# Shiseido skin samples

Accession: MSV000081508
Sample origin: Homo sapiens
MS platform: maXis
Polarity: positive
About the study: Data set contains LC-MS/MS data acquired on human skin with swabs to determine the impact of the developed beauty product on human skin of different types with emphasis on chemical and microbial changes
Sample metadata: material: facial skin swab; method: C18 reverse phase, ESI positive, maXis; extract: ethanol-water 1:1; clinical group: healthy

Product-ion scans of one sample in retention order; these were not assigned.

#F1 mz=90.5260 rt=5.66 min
88.0238,100 79.0185,75 90.5234,33 75.4542,6.

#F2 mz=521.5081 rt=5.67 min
507.4970,100 498.4968,25 508.0052,14 395.4789,10 466.8180,9 519.3203,9 354.3181,9 396.8523,8 352.3314,8 367.8305,8 509.4915,8 467.7159,8 434.8577,7 334.8233,7 486.2455,7 519.0165,7 154.0256,7 234.0641,7 349.1392,7 381.7894,6 483.4559,6 511.0970,6 499.0007,6 500.5556,6 361.1593,6 508.5132,6 516.4955,6 342.9270,6 359.2169,6 157.1313,5 511.9971,5 413.8985,5 426.8369,5 427.2138,5 452.8138,5 323.3811,5.

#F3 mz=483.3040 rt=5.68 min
483.3032,100 464.8849,60 300.2042,44 480.7933,43 480.2905,41 449.8246,39 414.8655,38 257.8682,38 297.2057,38 481.3095,36 468.3375,35 469.6774,35 258.1212,35 472.2489,35 258.9992,34 87.0798,33 173.9241,33 412.2757,32 251.0954,32 453.8064,32 333.7975,31 359.8643,31 435.2043,30 234.9339,30 193.0858,29 475.4758,29 103.0734,29 229.1393,29 442.8834,28 452.1513,28 430.4396,28 473.0938,28 476.2521,27 205.1451,27 227.1297,27 314.8636,26.

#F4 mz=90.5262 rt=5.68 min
88.0227,100 79.0177,79 81.0141,24 79.7272,6 80.8580,5.

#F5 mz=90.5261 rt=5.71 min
88.0223,100 82.5392,44 88.5255,40.

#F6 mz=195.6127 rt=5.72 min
176.9797,100 131.0004,31 167.0244,16 184.1017,14 192.1222,13 183.1751,12 177.9793,12 169.0246,11 177.0900,10 172.0934,9 162.0060,7.

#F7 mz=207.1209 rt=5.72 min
149.0163,100 170.9651,69 167.0221,61 190.0403,55 131.0009,54 183.1756,53 184.1091,53 186.1090,39 166.9355,36 191.0316,34 109.1013,26 167.1429,19 95.0842,13.

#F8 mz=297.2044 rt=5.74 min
297.2026,100 279.2400,13 95.0712,9 237.1010,8 250.9407,8 269.0671,8 276.9365,7 262.9351,7 189.1112,6 261.1000,6 279.9132,6 194.9140,6 260.9022,6 149.1315,5 273.1379,5 275.9095,4 223.0497,4 241.8555,4 247.0925,4 263.1570,1.

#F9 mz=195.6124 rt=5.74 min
176.9820,100 194.1008,29 184.0986,21 168.1107,20 131.0024,19 186.1073,18 158.9734,18 175.9570,18 135.0400,17 179.1379,14 167.0035,13 185.1044,12 121.0994,6.

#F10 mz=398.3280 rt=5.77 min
398.3237,100 311.9152,18 310.9094,12 287.0445,11 175.9342,11 85.0322,9 242.0473,9 338.1624,9 271.1502,8 357.1954,8 109.0935,8 258.1459,7 274.8879,7 389.9978,7 97.0991,7 387.9613,7 283.8894,7 237.2240,7 351.1289,7 266.8855,7 383.2820,7 223.9146,7 396.6512,7 296.8351,6 357.1437,6 372.7975,6 369.1451,6 387.1429,6 290.8961,6 396.1480,6 277.1479,6 368.8618,6 346.9874,5 333.1662,5 339.2524,5 103.0736,5.

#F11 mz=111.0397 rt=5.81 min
99.5307,100 87.0035,31 74.9754,24 97.2946,8 79.0227,3.

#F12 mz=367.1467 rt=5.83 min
367.1455,100 287.1901,88 243.1674,41 261.1765,38 259.1555,33 305.1996,24 349.1309,18 225.1567,18 223.1383,17 288.1871,14 241.1440,14 306.2046,13 262.1703,13 323.2123,12 336.8538,11 321.1286,11 285.1699,10 175.9330,9 270.1753,9 103.0778,8 253.1971,8 290.2652,8 266.9157,7 278.1636,7 269.1762,7 201.0347,7 263.0782,6 267.0540,6 213.0343,6 167.1131,6 268.1617,6 233.0711,6 332.8440,6 295.9536,5.

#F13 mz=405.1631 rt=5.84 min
405.1591,100 385.1577,34 387.1616,26 369.1467,25 367.1458,22 381.1964,16 304.1688,14 145.0997,13 303.1608,13 380.8750,12 386.1666,12 327.8805,11 394.2051,11 277.0124,10 305.1992,10 150.1337,10 365.1785,10 239.1262,9 261.1827,9 274.8738,9 348.8754,9 298.2109,9 391.8850,9 334.8537,9 350.1397,8 227.1339,8 369.8739,8 330.1510,8 325.0430,8 295.1158,8 352.8735,8 341.7960,7 403.2780,7 360.8842,7 386.8839,7 321.1606,7.

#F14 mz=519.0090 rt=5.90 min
507.4948,100 517.3459,53 498.9821,18 211.0951,18 516.4993,15 498.4903,15 393.1860,14 499.5412,12 509.4955,12 497.2924,12 453.9491,11 451.4873,11 408.8932,10 133.0822,9 480.9883,9 211.9390,9 158.1014,9 144.0839,9 453.8210,9 459.1577,9 134.9886,8 267.1725,8 283.8782,8 149.1396,8 175.9909,8 404.4899,8 268.1252,8 457.4333,8 241.9192,8 419.8690,8 512.5253,8 318.8730,8 410.3427,8 517.3958,8 169.9818,8 357.8757,8.

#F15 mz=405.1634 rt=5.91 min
405.1616,100 351.1232,60 387.1457,57 388.1506,37 388.8913,33 241.9407,31 369.8799,31 369.1435,26 370.9009,23 379.8506,20 378.9878,20 264.8490,17 389.8957,17 367.8633,16 304.8624,15 314.8437,15 389.1444,15 335.0207,15 310.0001,15 397.6632,15 332.8694,14 223.9819,14 295.0116,13 368.8672,13 190.8922,13 350.8685,13 257.9623,13 369.0530,13 345.1614,12 312.8486,12 361.1828,12 387.4496,11 389.2387,11 390.0696,11 240.1952,9 290.8858,9.

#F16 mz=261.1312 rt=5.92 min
261.1317,100 239.1029,8 259.1178,6 214.9252,5 110.1057,4 236.9213,4 251.0443,3 127.9884,1.

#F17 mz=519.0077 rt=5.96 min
517.3360,100 507.4993,44 404.4923,19 498.4955,15 451.4891,12 450.4373,9 498.3166,9 445.2587,9 516.4913,8 498.7788,8 507.9966,8 415.1942,8 181.0918,8 248.8846,7 456.0790,7 330.6713,7 510.4944,7 133.0905,7 433.9460,7 453.9546,6 395.4827,6 472.8017,6 217.0766,6 243.0692,5 271.1539,5 361.9117,5 435.9410,5 366.1350,5 263.0695,5 117.0941,5 441.4915,5 500.7946,5 509.0013,5 437.2552,5.

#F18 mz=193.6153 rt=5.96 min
176.9784,100 172.0281,79 123.1168,74 131.0175,46 167.0215,46 174.9712,46 175.9802,40 121.0985,34 112.1073,29 101.0286,28 109.0986,28 158.9783,28 177.0070,27 179.1913,25 168.0342,25 110.1021,24 191.1129,24 140.9630,23 95.0831,23 190.0392,23 93.0724,22 149.0246,11 167.0789,10 156.9639,7.

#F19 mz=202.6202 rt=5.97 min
191.1108,100 149.0112,45 109.1024,45 95.0878,37 167.0253,36 182.1068,34 188.1084,30 185.1099,29 150.0162,27 93.0740,25 172.0320,25 179.1816,25 97.1187,24 197.1878,24 112.9949,21 151.1479,21 190.0421,20 179.1027,11 201.0656,8 168.2145,6.

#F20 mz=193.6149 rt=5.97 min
149.0132,100 182.1092,46 135.0514,46 190.1066,46 113.0012,44 176.9847,43 167.0256,39 131.0072,35 132.0025,33 175.0273,32 189.0497,31 179.1836,30 157.0752,29 159.1236,29 85.0993,28 156.9644,27 135.1136,26 177.0243,24 174.9731,18 106.0037,16 188.9703,16 109.0969,8.

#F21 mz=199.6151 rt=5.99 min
188.1048,100 167.0214,85 149.0114,84 131.0002,70 191.1824,44 197.1133,40 107.0841,34 121.1001,28 189.1046,20 136.0630,20 111.0801,19 170.0948,18 91.0578,17 131.9772,17 97.1250,16 112.9924,14 179.1054,14 109.1037,14 166.9672,13 98.1053,12 148.9420,11 141.0505,11 176.9806,10 95.0834,8 140.8904,4 101.9168,3 86.9766,3.

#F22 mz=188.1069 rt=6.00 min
167.0232,100 149.0112,98 121.1007,84 131.0012,72 163.0788,61 165.9389,59 179.1077,55 141.1298,52 125.1013,49 97.0625,44 188.1075,44 167.0663,43 109.1017,41 147.0914,37 170.9472,23 94.0168,14 185.0426,13.

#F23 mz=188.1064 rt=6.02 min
188.1052,100 152.9537,71 95.0860,61 170.1506,57 164.0292,49 150.1000,43 179.1040,41 172.9688,38 183.0171,38 141.9530,37 137.0580,37 132.8988,35 170.9635,32 134.9424,29 125.1317,28 170.0402,27 141.1308,23 157.8944,18 171.0325,15 140.1230,8.

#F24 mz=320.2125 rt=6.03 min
223.0503,100 232.9335,83 320.2105,80 254.1498,71 301.1495,68 299.8984,66 151.0244,65 276.9142,65 245.2227,59 181.1456,56 167.0219,56 178.0949,55 205.0598,54 196.9162,54 284.1620,54 272.8860,53 249.9060,51 291.1488,51 81.0695,49 269.9173,47 311.8984,47 311.2050,46 211.0970,44 302.2472,43 76.9689,40 272.9318,39 312.2076,39 318.2072,37 273.9275,35 107.0842,32 301.2083,31 277.1549,26.

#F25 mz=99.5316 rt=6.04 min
79.0182,100 88.0236,80 80.9935,28 97.0311,20 91.0323,16 78.9926,11 79.0443,4.

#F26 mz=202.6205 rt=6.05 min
167.0248,100 191.1124,84 131.0008,56 200.9488,44 182.1071,43 197.1933,32 201.0734,28 172.0341,27 182.9837,25 86.1024,24 183.1667,23 124.1228,22 95.0856,19 185.0545,19 189.0501,19 162.0070,18 149.0052,17.

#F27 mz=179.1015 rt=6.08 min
167.0200,100 179.1026,66 102.0278,39 111.0784,36 132.0460,31 121.1092,30 101.0928,24 97.1049,23 109.1007,23 122.1041,23 149.0110,23 113.0955,22 137.0690,20 177.0242,12.

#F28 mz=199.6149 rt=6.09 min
149.0099,100 188.1077,97 187.9999,85 167.0222,78 179.1009,61 191.1785,61 109.0991,49 130.9989,39 197.0935,29 123.1177,27 125.0954,26 107.0859,26 114.0241,26 134.0489,24 95.0915,24 113.0970,23 185.9791,23 93.0991,23 189.0022,21 141.1275,19 116.0249,18 122.1025,17 105.0449,16 164.9931,15 179.1477,14 135.1120,13 182.9757,12 185.0312,10 174.0655,5 105.9913,4.

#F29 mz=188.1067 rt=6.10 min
179.1044,100 188.1101,62 170.9610,53 167.0211,46 149.0099,37 152.9538,37 154.9569,36 134.9474,35 93.0704,23 118.9968,21 153.0061,21 111.0797,18 131.0142,8.

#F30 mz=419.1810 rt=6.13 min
419.1782,100 341.2657,63 401.1644,23 365.1475,12 383.1538,11 240.9827,8 277.0082,7 400.8500,5 232.1267,4 323.2462,4 274.8524,4 157.0249,4 403.1996,4 297.0813,4 284.8487,4 359.2758,4 118.0922,4 224.9712,4 278.9205,4 417.2219,4 258.9943,4 222.9664,4 412.1739,3 370.8836,3 402.1613,3 362.3347,3 371.1393,3 282.8262,3 206.9724,3 384.1834,3 83.0820,3 342.0477,3 133.0854,3 300.1180,3 400.2065,3 192.0418,3.
